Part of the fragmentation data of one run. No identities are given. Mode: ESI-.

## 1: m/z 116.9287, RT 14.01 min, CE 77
# ProductMz	abundance (%)
73.0297	12
78.9605	3
99.9260	39
116.9287	100

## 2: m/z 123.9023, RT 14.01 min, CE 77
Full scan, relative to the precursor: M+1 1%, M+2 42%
# ProductMz	abundance (%)
41.0145	2
64.2916	1
94.0300	1
121.1974	1
123.9024	100

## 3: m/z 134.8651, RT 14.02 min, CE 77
# ProductMz	abundance (%)
45.4084	2
46.8087	2
57.5014	2
99.9261	22
134.8659	100

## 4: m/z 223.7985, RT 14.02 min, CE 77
# ProductMz	abundance (%)
54.9704	7
72.0348	8
123.9021	100
125.9002	90
175.1314	8
223.7974	14

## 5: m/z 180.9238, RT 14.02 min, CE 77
# ProductMz	abundance (%)
79.3770	11
83.0253	100
96.9245	11
180.9237	17

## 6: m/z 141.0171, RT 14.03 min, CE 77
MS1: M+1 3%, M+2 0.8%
# ProductMz	abundance (%)
59.0140	100

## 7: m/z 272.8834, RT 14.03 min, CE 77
# ProductMz	abundance (%)
57.8410	7
99.9258	38
111.6817	7
116.9286	100
137.7990	8
272.8844	8

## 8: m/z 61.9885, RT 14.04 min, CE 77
# ProductMz	abundance (%)
45.9936	7
61.9885	100

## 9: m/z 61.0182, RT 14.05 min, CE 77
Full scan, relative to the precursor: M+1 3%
# ProductMz	abundance (%)
61.0182	100

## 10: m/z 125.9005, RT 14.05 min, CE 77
# ProductMz	abundance (%)
50.4049	2
55.6478	2
72.8826	2
125.9000	100

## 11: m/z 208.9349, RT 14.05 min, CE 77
# ProductMz	abundance (%)
60.2694	97
62.9383	92
67.9264	95
82.9919	98
85.4623	100

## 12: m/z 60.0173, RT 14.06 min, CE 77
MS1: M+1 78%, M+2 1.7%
# ProductMz	abundance (%)
59.0141	1
60.0173	100

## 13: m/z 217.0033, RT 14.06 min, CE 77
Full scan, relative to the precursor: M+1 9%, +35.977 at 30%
# ProductMz	abundance (%)
59.0139	100
76.0063	9
116.9345	14
174.9929	19

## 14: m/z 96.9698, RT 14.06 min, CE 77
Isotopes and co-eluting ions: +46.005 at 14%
# ProductMz	abundance (%)
47.9078	4
78.9593	100
79.9576	13
96.9699	31

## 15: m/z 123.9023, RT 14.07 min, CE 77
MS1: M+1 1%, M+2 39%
# ProductMz	abundance (%)
42.0069	1
58.9374	1
94.0302	2
123.9023	100

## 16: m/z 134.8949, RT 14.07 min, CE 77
# ProductMz	abundance (%)
72.0619	1
99.9261	14
134.8949	100

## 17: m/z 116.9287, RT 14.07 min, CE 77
# ProductMz	abundance (%)
73.0295	8
99.9259	36
116.9287	100

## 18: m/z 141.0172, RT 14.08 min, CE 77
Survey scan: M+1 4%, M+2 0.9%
# ProductMz	abundance (%)
59.0139	100
141.0167	2

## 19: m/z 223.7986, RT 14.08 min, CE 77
# ProductMz	abundance (%)
123.9022	100
125.9000	87
184.2165	5
223.7981	33

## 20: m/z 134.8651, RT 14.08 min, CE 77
# ProductMz	abundance (%)
99.9259	24
129.0578	2
132.0965	2
134.8658	100

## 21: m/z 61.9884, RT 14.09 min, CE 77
# ProductMz	abundance (%)
45.9935	7
61.9885	100

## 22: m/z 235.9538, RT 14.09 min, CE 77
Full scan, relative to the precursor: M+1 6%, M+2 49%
# ProductMz	abundance (%)
59.0140	100
145.5533	62
166.7126	65

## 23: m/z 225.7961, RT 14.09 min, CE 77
# ProductMz	abundance (%)
90.0690	8
123.9027	28
125.9000	100
125.9413	8
127.8979	22
223.1159	11
225.7968	16

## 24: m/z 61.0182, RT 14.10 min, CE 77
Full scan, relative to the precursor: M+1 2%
# ProductMz	abundance (%)
60.9933	1
61.0182	100

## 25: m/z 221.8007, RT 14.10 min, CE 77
# ProductMz	abundance (%)
67.4452	4
92.2358	4
101.4456	5
123.9022	100
143.3734	4
149.0649	4
211.5564	4
221.7989	10

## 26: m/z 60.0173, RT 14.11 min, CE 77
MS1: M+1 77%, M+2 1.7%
# ProductMz	abundance (%)
60.0173	100

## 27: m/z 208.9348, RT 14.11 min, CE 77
# ProductMz	abundance (%)
60.2148	87
61.8359	86
69.7743	82
74.0336	87
75.9412	85
84.7998	100
86.1587	92
95.5552	85

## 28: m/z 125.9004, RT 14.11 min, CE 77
# ProductMz	abundance (%)
88.4415	2
125.9000	100

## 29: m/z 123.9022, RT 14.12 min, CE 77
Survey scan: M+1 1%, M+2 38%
# ProductMz	abundance (%)
41.0145	2
66.0788	2
67.5943	1
86.1344	1
116.6436	1
123.9023	100

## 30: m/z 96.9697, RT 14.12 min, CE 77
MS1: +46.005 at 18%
# ProductMz	abundance (%)
76.9701	6
78.9593	100
79.9577	15
96.9698	32

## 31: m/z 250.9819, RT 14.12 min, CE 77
# ProductMz	abundance (%)
56.7746	72
61.5955	76
82.2406	75
105.0871	100
119.2223	79

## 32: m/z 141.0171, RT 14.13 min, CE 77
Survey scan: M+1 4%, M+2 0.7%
# ProductMz	abundance (%)
59.0140	100
141.0177	1

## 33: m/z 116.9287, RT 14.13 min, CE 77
# ProductMz	abundance (%)
73.0296	6
91.0672	1
99.9261	33
116.9288	100

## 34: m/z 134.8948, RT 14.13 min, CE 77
# ProductMz	abundance (%)
46.4853	1
64.1744	1
82.5757	2
99.9261	14
134.8949	100

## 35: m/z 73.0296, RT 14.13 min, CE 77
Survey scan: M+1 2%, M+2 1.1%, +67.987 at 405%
# ProductMz	abundance (%)
59.3308	5
73.0297	100

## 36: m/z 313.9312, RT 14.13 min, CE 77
# ProductMz	abundance (%)
55.0637	15
61.9885	100
63.1484	13
253.3507	12

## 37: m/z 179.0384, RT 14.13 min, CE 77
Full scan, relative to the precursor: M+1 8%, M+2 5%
# ProductMz	abundance (%)
43.6073	28
45.5544	31
54.5801	26
58.1971	27
61.8825	28
136.1000	100
142.3569	29
151.8616	28

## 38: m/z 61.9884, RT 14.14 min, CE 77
# ProductMz	abundance (%)
45.9936	7
61.9885	100

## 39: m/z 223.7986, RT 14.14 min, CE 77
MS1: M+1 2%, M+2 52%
# ProductMz	abundance (%)
64.0550	5
123.9022	99
125.8998	100
223.7994	24

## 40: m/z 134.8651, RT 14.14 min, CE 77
# ProductMz	abundance (%)
82.0988	2
99.9259	19
134.8658	100

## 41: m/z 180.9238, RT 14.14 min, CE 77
# ProductMz	abundance (%)
43.1432	16
50.1207	17
58.2216	18
70.6796	22
83.0253	100
119.4116	18
180.9233	27

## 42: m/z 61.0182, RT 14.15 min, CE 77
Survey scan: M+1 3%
# ProductMz	abundance (%)
60.9933	1
61.0182	100

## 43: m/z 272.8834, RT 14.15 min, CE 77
# ProductMz	abundance (%)
99.9260	33
116.9287	100
191.2295	3
254.8710	5
272.8829	14

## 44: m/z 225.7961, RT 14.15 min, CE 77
# ProductMz	abundance (%)
71.0651	9
123.9023	28
125.9003	100
127.8979	22
225.7975	26

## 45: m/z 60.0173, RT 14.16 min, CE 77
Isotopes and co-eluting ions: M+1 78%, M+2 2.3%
# ProductMz	abundance (%)
60.0173	100

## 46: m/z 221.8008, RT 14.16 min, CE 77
# ProductMz	abundance (%)
74.2679	5
87.5280	5
106.8877	5
123.9024	100
221.8005	13

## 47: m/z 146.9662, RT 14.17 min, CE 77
# ProductMz	abundance (%)
57.0346	7
61.9885	100
100.0548	5
129.0197	12

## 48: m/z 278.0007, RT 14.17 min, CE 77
# ProductMz	abundance (%)
52.4114	81
61.9886	100
120.5920	84
188.2729	91
189.6979	76
225.2201	84

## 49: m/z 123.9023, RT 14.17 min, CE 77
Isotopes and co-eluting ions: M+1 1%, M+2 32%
# ProductMz	abundance (%)
41.0145	2
82.0300	2
123.9023	100

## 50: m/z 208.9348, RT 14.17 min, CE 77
# ProductMz	abundance (%)
46.7530	69
53.1864	68
54.8403	71
59.9942	83
138.1758	62
150.3591	67
151.7551	100
154.9933	76
176.4671	84

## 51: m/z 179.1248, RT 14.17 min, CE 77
# ProductMz	abundance (%)
42.0180	8
42.9116	2
66.9204	2
84.9174	2
100.0238	2
136.0997	100
179.1256	7

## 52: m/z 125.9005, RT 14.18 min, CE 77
# ProductMz	abundance (%)
44.2707	2
64.1337	2
119.5466	2
123.2236	2
125.9001	100

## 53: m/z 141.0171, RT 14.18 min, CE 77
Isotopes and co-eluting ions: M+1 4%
# ProductMz	abundance (%)
59.0140	100

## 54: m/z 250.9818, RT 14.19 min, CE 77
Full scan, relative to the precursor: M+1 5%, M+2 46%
# ProductMz	abundance (%)
50.7290	83
59.3737	88
97.6594	84
111.3956	97
112.2831	100
170.9903	96

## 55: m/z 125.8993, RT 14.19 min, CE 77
# ProductMz	abundance (%)
40.5519	2
43.5013	2
48.8520	2
49.7440	2
72.2471	2
76.5693	2
78.3345	2
83.9114	2
111.3203	2
125.9001	100

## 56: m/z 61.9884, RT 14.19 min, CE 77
# ProductMz	abundance (%)
45.9936	7
61.9885	100

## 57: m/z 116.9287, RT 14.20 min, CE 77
# ProductMz	abundance (%)
67.0107	1
73.0297	8
99.9260	36
116.9287	100

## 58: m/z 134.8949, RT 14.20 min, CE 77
# ProductMz	abundance (%)
43.9776	2
99.9259	16
134.8949	100

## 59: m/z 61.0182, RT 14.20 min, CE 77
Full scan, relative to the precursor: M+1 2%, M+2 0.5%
# ProductMz	abundance (%)
60.9934	1
61.0182	100

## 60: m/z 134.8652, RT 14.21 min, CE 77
# ProductMz	abundance (%)
94.9316	3
99.9261	10
134.8658	100

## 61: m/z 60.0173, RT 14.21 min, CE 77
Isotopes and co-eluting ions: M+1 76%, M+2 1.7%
# ProductMz	abundance (%)
60.0173	100

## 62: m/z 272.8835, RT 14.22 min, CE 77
# ProductMz	abundance (%)
59.4534	9
67.9640	10
99.9262	39
116.9287	100
139.3666	9

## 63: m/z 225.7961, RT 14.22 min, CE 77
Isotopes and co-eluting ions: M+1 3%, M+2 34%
# ProductMz	abundance (%)
57.0659	7
123.9027	24
125.9001	100
127.8977	31
225.7961	20

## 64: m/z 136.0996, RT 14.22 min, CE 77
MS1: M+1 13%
# ProductMz	abundance (%)
50.5530	5
62.3616	5
90.1816	5
91.0509	7
136.0996	100

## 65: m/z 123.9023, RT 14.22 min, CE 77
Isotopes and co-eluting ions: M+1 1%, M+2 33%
# ProductMz	abundance (%)
82.0417	1
94.0303	2
113.0901	1
123.9024	100

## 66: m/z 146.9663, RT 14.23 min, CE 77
# ProductMz	abundance (%)
45.9935	4
57.0348	3
57.9759	4
61.9885	100

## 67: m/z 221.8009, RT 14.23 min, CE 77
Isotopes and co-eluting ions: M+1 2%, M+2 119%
# ProductMz	abundance (%)
70.0874	4
89.0747	4
123.9023	100
221.8009	11

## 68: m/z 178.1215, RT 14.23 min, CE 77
# ProductMz	abundance (%)
64.0231	6
118.8814	7
135.0963	100
136.0991	32
178.1232	7

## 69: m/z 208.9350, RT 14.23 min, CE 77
# ProductMz	abundance (%)
80.8494	86
105.3819	99
121.6240	100

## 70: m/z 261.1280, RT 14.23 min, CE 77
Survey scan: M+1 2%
# ProductMz	abundance (%)
57.3908	7
99.0833	6
136.0997	100
179.1249	37
213.4227	7

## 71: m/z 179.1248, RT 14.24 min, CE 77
# ProductMz	abundance (%)
42.0180	5
119.0731	1
136.0997	100
162.0983	4
179.1249	8

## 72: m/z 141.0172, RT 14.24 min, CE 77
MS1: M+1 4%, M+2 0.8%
# ProductMz	abundance (%)
59.0140	100
66.9230	1

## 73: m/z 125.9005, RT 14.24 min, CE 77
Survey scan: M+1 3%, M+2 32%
# ProductMz	abundance (%)
46.5917	2
53.9258	2
58.4192	2
59.6935	2
60.4982	2
125.9001	100

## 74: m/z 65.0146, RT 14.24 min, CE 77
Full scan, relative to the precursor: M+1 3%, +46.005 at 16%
# ProductMz	abundance (%)
65.0147	100
65.0767	4

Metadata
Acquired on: Thermo Orbitrap Exploris 240
Run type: pooled QC
This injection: material: Bacterial cells
Title: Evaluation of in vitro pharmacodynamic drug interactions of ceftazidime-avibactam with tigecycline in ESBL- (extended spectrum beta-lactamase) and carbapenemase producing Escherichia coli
